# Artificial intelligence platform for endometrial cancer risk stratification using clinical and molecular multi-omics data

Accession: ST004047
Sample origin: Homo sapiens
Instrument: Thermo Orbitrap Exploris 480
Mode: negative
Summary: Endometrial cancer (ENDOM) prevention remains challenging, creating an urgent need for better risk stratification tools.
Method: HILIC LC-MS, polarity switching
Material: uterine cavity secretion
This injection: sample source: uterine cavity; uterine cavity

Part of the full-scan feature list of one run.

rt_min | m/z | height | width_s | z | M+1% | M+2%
6.84 | 469.029 | 1.4e8 | 16 | 1 | 14 | -
6.84 | 223.020 | 6.5e7 | 18 | 1 | 7 | 2
6.84 | 879.043 | 6.8e6 | 12 | 1 | 28 | -
6.84 | 389.031 | 6.2e6 | 16 | 1 | 10 | -
6.84 | 1008.969 | 5.9e6 | 15 | 1 | 28 | -
6.84 | 791.981 | 5.2e6 | 15 | 1 | 19 | -
6.84 | 832.983 | 5.0e6 | 14 | - | - | -
6.85 | 141.017 | 6.2e8 | 22 | - | - | -
6.85 | 509.021 | 9.4e6 | 19 | 1 | 13 | -
6.85 | 328.984 | 7.8e6 | 20 | - | - | -
6.85 | 345.015 | 6.6e6 | 21 | - | - | -
6.85 | 844.963 | 5.6e6 | 16 | - | - | -
6.85 | 709.978 | 4.7e6 | 16 | 1 | 17 | -
6.86 | 574.993 | 1.8e7 | 18 | - | - | -
6.86 | 410.987 | 1.2e7 | 20 | - | - | -
6.86 | 492.990 | 1.1e7 | 20 | - | - | -
6.86 | 427.018 | 7.0e6 | 20 | - | - | -
6.86 | 246.981 | 5.2e6 | 20 | 1 | 11 | -
6.87 | 239.077 | 1.6e7 | 13 | 1 | 10 | -
6.88 | 179.056 | 8.1e7 | 12 | 1 | 7 | 1
6.88 | 141.010 | 4.2e6 | 11 | - | - | -
6.88 | 242.080 | 4.2e6 | 7 | - | - | -
6.89 | 161.045 | 7.8e6 | 12 | 1 | 8 | -
6.94 | 99.006 | 5.3e6 | 19 | - | - | -
6.95 | 214.048 | 8.0e6 | 7 | 1 | 7 | -
7.04 | 282.948 | 1.6e7 | 5 | 1 | 4 | 4
7.04 | 364.951 | 8.3e6 | 5 | 1 | 8 | 4
7.04 | 446.954 | 5.9e6 | 5 | 1 | 9 | -
7.04 | 528.957 | 4.6e6 | 5 | 1 | 15 | 6
7.05 | 96.960 | 2.1e7 | 5 | - | - | -
7.05 | 200.945 | 1.8e7 | 5 | 1 | 3 | 5
7.10 | 172.958 | 4.6e6 | 8 | - | - | -
7.11 | 154.062 | 8.4e6 | 15 | 1 | 8 | -
7.18 | 126.905 | 7.3e7 | 3 | - | - | -
7.18 | 89.024 | 1.1e7 | 51 | - | - | -
7.18 | 116.972 | 5.1e6 | 3 | - | - | -
7.32 | 126.905 | 1.4e7 | 5 | - | - | -
7.37 | 291.083 | 8.1e6 | 5 | 1 | 11 | 2
7.70 | 302.052 | 5.5e6 | 5 | 1 | 13 | 2
7.70 | 320.062 | 4.9e6 | 5 | 1 | 13 | 3
